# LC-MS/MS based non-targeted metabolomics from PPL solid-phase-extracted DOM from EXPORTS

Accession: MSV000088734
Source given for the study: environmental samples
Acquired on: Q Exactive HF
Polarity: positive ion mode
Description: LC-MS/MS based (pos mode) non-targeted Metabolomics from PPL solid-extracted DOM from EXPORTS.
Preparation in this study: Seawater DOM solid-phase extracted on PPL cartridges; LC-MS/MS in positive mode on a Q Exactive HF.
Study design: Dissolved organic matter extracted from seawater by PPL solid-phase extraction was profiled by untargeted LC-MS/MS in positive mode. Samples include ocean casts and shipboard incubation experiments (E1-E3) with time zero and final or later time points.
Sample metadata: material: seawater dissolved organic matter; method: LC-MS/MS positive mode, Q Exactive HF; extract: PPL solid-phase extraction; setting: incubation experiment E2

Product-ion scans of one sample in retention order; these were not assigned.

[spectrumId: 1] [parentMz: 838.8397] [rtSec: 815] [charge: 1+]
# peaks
  226.9516|100%
  90.9771|57%
  158.9646|52%
  362.9261|23%
  129.9875|19%
  303.3376|15%
  265.9617|11%
  294.9384|8%
  610.9421|7%
  334.2090|7%
  74.0968|6%
  212.1740|6%

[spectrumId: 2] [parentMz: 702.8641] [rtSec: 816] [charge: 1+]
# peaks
  226.9516|100%
  90.9772|65%
  158.9643|59%
  129.9880|15%
  74.0970|8%
  371.1637|7%
  362.9250|6%
  303.3284|6%
  226.9259|5%
  265.9615|5%
  237.7978|4%
  80.9484|3%
  142.1597|3%
  92.0753|3%
  159.0601|3%
  161.0107|3%
  78.8750|3%

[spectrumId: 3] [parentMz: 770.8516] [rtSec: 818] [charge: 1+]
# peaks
  226.9517|100%
  90.9773|60%
  158.9643|55%
  129.9880|15%
  362.9283|11%
  303.3146|8%
  74.0972|8%
  265.9620|7%
  294.9398|7%
  226.9756|7%
  310.7524|5%
  432.9485|5%
  703.3398|4%
  75.0548|4%

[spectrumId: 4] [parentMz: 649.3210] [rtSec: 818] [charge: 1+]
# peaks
  649.3181|100%
  529.3734|26%
  186.1485|13%
  303.3258|10%
  327.2678|6%
  154.1231|5%
  59.0914|5%
  545.2015|5%
  170.1055|4%

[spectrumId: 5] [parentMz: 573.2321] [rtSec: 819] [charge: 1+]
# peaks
  573.2309|100%
  311.1275|27%
  270.9852|14%
  142.9382|10%
  90.9773|8%
  80.9487|7%
  303.3335|6%
  474.0138|6%
  541.0410|6%
  103.9772|5%

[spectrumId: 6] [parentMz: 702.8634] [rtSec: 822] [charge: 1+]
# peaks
  226.9516|100%
  90.9771|67%
  158.9641|61%
  129.9878|12%
  362.9268|7%
  371.1614|6%
  80.9485|6%
  265.9617|5%
  303.3189|4%
  55.0518|3%
  304.9711|3%
  548.3814|3%
  283.1183|3%
  195.9126|3%
  64.9863|3%

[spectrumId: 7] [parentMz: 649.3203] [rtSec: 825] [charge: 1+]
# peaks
  649.3232|100%
  529.3692|23%
  142.9383|4%
  62.0359|3%
  253.7565|3%
  53.9848|3%
  187.8176|3%
  259.2334|3%

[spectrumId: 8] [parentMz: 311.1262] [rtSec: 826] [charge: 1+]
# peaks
  142.9385|100%
  311.1261|55%
  303.3333|10%
  207.3021|3%
  108.5776|3%

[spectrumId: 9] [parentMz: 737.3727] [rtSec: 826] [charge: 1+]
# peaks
  737.3730|100%
  74.0971|29%
  617.4196|23%
  81.9282|4%
  705.2577|4%
  181.0343|3%

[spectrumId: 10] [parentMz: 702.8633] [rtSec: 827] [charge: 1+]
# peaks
  226.9515|100%
  90.9772|74%
  158.9641|65%
  216.9395|25%
  129.9877|12%
  371.1657|7%
  226.9757|7%
  80.9487|5%
  265.9612|5%
  303.3450|4%
  303.3094|4%
  362.9243|4%
  294.9401|4%
  193.9403|3%

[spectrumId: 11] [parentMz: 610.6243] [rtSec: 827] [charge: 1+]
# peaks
  282.2791|100%
  281.2952|28%
  74.0971|22%
  299.3065|22%
  537.5363|7%
  303.3139|6%
  282.3148|5%
  61.9006|3%
  282.2525|2%

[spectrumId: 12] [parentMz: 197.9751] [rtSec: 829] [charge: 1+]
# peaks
  62.9824|100%
  129.9879|67%
  142.1594|30%
  85.9982|11%
  90.9771|8%
  57.0705|5%
  125.1505|4%
  80.9203|3%
  79.0835|3%

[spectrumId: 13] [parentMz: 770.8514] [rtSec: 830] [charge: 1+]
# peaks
  226.9517|100%
  90.9771|72%
  158.9642|54%
  129.9876|14%
  362.9267|8%
  265.9620|8%
  197.9747|5%
  74.0967|5%
  371.1584|4%
  167.9321|4%
  492.2233|4%

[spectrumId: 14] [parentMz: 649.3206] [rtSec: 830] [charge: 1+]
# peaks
  649.3177|100%
  217.0041|37%
  529.3716|23%
  303.3186|13%
  216.9783|11%
  85.0948|7%
  115.1239|6%
  160.0213|5%

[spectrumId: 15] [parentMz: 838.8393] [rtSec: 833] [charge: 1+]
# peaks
  226.9516|100%
  90.9773|43%
  158.9644|42%
  129.9875|16%
  219.2204|15%
  362.9243|13%
  430.9166|6%
  74.0967|5%
  205.0436|5%
  80.9481|5%
  417.3121|5%
  61.0012|4%
  85.1201|4%

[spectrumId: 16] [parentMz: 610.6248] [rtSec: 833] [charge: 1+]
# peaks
  282.2792|100%
  281.2948|26%
  299.3052|25%
  74.0971|19%
  537.5339|10%
  303.3197|4%
  91.0574|3%
  532.4315|3%
  440.8255|3%
  89.9850|3%
  262.7953|3%
  65.9983|2%

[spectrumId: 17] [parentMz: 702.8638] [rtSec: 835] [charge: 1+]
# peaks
  226.9516|100%
  90.9771|68%
  158.9643|61%
  129.9878|14%
  371.1619|5%
  265.9602|4%
  362.9277|4%
  223.7721|4%
  75.9186|3%
  558.9742|3%
  191.0355|2%
  111.0997|2%

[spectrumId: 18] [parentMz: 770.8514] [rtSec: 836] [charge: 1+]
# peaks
  226.9516|100%
  90.9771|70%
  158.9643|59%
  129.9876|15%
  218.9455|13%
  362.9265|12%
  303.3355|5%
  371.1644|4%
  255.9318|4%
  304.9766|4%
  80.9484|4%
  521.0106|4%
  426.7182|3%
  86.9491|3%

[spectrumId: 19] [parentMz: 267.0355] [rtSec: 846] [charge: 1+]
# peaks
  91.0579|100%
  73.0474|98%
  229.0013|44%
  252.9839|26%
  265.0211|25%
  267.0351|20%
  227.0222|19%
  225.0442|8%
  94.0251|7%
  119.9356|6%
  92.0031|6%
  63.0196|6%

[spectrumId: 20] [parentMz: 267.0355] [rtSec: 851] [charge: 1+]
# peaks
  73.0475|100%
  91.0579|79%
  229.0016|33%
  252.9838|24%
  267.0350|21%
  265.0196|20%
  227.0234|10%
  251.0034|9%
  211.0275|7%
  247.0126|5%
  219.7865|5%
  225.0427|5%
  114.0735|5%
  248.9900|5%
  75.0268|4%
  223.0275|3%
  61.0110|3%
  77.0423|2%

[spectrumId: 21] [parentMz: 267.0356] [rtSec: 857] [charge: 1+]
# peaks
  73.0474|100%
  91.0579|94%
  229.0015|38%
  252.9831|26%
  265.0199|22%
  267.0352|21%
  227.0228|12%
  211.0273|7%
  225.0433|7%
  251.0049|6%
  247.0124|5%
  219.7720|5%
  114.0734|5%
  248.9899|4%
  75.0266|4%
  61.0112|3%
  192.9814|3%
  59.0320|3%
  250.9706|2%
  254.9617|2%

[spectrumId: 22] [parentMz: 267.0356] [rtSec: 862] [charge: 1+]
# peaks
  73.0474|100%
  91.0579|89%
  229.0016|33%
  252.9834|27%
  265.0194|23%
  220.9812|20%
  267.0353|20%
  227.0223|12%
  190.9879|9%
  211.0279|7%
  251.0054|6%
  114.0739|6%
  219.7717|6%
  247.0130|6%
  192.9859|5%
  225.0440|5%
  248.9894|4%
  208.9552|3%
  240.9471|2%
  250.9702|2%
  254.9645|2%

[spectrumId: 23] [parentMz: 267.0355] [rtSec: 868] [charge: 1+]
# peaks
  73.0474|100%
  91.0579|93%
  229.0013|40%
  252.9837|27%
  265.0195|20%
  267.0350|19%
  227.0226|10%
  251.0045|10%
  247.0123|8%
  225.0426|7%
  211.0265|5%
  248.9895|5%
  114.0734|4%
  250.9689|4%
  93.0369|3%
  61.0111|3%
  75.0267|3%
  209.0115|3%
  223.0284|3%
  240.9470|2%
  59.0319|2%

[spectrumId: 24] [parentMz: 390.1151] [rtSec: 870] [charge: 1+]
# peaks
  283.0304|100%
  285.0456|48%
  301.0409|8%
  269.0137|8%
  267.0012|5%
  303.3478|4%
  135.0609|4%
  193.0208|4%
  131.0104|3%
  69.9251|3%

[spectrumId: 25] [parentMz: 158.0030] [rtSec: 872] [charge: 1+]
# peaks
  125.0027|100%
  106.9923|40%
  97.0081|32%
  78.9976|16%
  148.0186|6%
  72.0814|5%
  113.0602|3%
  116.0704|3%
  100.0760|3%
  63.0028|2%
  74.0607|2%

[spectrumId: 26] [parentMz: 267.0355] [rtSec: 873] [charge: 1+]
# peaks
  73.0474|100%
  91.0579|96%
  229.0014|41%
  252.9834|29%
  267.0349|23%
  265.0200|22%
  227.0224|14%
  251.0035|8%
  211.0272|7%
  225.0428|7%
  114.0731|5%
  248.9896|5%
  247.0117|5%
  75.0267|3%
  210.9913|3%
  252.0161|3%
  250.9711|3%
  93.0370|3%
  192.9816|2%
  59.0319|2%
  193.8904|2%
  67.9352|2%
  56.9248|2%

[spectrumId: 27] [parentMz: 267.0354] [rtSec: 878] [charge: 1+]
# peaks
  73.0474|100%
  91.0579|89%
  229.0016|33%
  252.9832|24%
  267.0352|22%
  265.0194|19%
  227.0238|11%
  225.0430|6%
  211.0271|6%
  247.0123|6%
  251.0048|5%
  114.0736|5%
  248.9891|3%
  240.9461|3%
  75.0266|3%
  223.0272|2%
  59.0318|2%
  210.9907|2%
  254.9625|2%

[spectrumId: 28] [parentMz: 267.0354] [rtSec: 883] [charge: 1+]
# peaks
  73.0474|100%
  91.0579|95%
  229.0016|39%
  252.9836|24%
  265.0202|23%
  267.0352|21%
  227.0228|12%
  225.0428|8%
  251.0050|8%
  247.0130|6%
  211.0271|6%
  248.9903|4%
  114.0737|4%
  75.0267|3%
  61.0113|3%
  250.9686|3%
  223.0262|2%
  240.9473|2%
  192.9832|2%
  210.9917|2%

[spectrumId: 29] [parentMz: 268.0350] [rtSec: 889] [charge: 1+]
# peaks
  91.0579|100%
  73.0474|94%
  230.0013|36%
  266.0195|35%
  253.9836|32%
  268.0357|31%
  74.0474|23%
  229.0016|23%
  92.0579|21%
  228.0233|18%
  74.0514|17%
  71.0061|14%
  252.0057|10%
  226.0446|9%
  212.0281|7%
  252.9813|7%
  219.8667|6%
  249.9902|6%
  254.9577|6%
  263.2479|5%
  59.0323|4%

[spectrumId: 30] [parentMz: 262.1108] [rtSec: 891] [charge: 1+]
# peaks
  239.0949|100%
  73.0475|50%
  91.0579|48%
  221.0845|12%
  172.8044|6%
  53.0515|5%
  79.0708|5%
  54.9781|5%

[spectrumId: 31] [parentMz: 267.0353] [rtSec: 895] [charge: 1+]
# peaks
  73.0474|100%
  91.0579|97%
  229.0016|36%
  252.9832|27%
  267.0349|20%
  265.0198|20%
  227.0220|11%
  251.0048|8%
  225.0424|7%
  247.0126|7%
  211.0263|5%
  114.0735|5%
  248.9878|5%
  240.9475|3%
  61.0110|3%
  210.9911|2%
  75.0267|2%
  223.0266|2%
  250.9715|2%
  252.9535|2%

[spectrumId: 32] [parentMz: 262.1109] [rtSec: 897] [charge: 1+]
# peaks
  239.0949|100%
  91.0579|42%
  73.0475|40%
  221.0845|9%
  124.9020|5%
  68.9825|5%
  55.0247|4%

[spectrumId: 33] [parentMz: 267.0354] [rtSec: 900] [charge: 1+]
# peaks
  73.0475|100%
  91.0579|87%
  229.0017|36%
  252.9832|26%
  267.0353|21%
  265.0197|20%
  227.0223|12%
  251.0050|7%
  211.0277|6%
  247.0128|5%
  114.0734|5%
  248.9895|5%
  225.0421|4%
  61.0111|4%
  223.0273|3%
  75.0268|3%
  59.0319|2%
  240.9470|2%
  250.9691|2%

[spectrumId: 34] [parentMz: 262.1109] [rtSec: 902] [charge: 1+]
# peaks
  239.0952|100%
  91.0578|52%
  73.0475|48%
  239.1203|9%
  221.0849|9%
  116.0531|5%
  100.1399|5%
  156.8315|4%

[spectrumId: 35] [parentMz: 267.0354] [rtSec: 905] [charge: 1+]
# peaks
  73.0474|100%
  91.0579|98%
  229.0015|41%
  252.9836|29%
  265.0197|25%
  267.0349|22%
  227.0227|10%
  251.0048|9%
  225.0425|8%
  247.0125|7%
  211.0273|6%
  248.9888|5%
  114.0745|4%
  75.0274|3%
  240.9461|3%
  210.9912|3%
  223.0273|3%
  192.9829|3%
  61.0118|2%
  250.9696|2%
  251.9760|2%

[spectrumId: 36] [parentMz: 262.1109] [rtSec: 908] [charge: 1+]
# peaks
  239.0949|100%
  91.0577|56%
  73.0474|40%
  221.0854|6%
  94.0805|6%
  143.0736|5%

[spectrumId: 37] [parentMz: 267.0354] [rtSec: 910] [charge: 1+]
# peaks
  73.0474|100%
  91.0578|90%
  229.0016|35%
  252.9832|25%
  267.0353|23%
  265.0195|22%
  227.0218|9%
  251.0047|7%
  225.0425|5%
  211.0269|5%
  114.0735|5%
  247.0126|5%
  248.9888|5%
  240.9470|3%
  75.0267|3%
  61.0111|3%
  192.9827|3%
  223.0275|3%
  250.9699|2%

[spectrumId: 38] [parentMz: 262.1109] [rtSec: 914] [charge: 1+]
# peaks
  239.0949|100%
  91.0579|43%
  73.0475|43%
  221.0846|8%
  76.9390|6%
  116.0531|6%
  224.8897|4%
  59.9965|4%

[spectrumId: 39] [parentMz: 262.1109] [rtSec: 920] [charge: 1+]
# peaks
  239.0948|100%
  73.0474|45%
  91.0579|43%
  221.0847|13%
  114.0734|5%
  162.9646|4%
  94.8667|4%

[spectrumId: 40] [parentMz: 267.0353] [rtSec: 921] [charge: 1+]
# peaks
  73.0474|100%
  91.0579|92%
  229.0016|36%
  252.9834|28%
  267.0352|22%
  265.0198|22%
  227.0224|12%
  251.0052|9%
  211.0274|7%
  247.0133|5%
  225.0422|4%
  114.0738|4%
  248.9913|4%
  75.0268|3%
  250.9710|2%
  240.9471|2%
  61.0113|2%
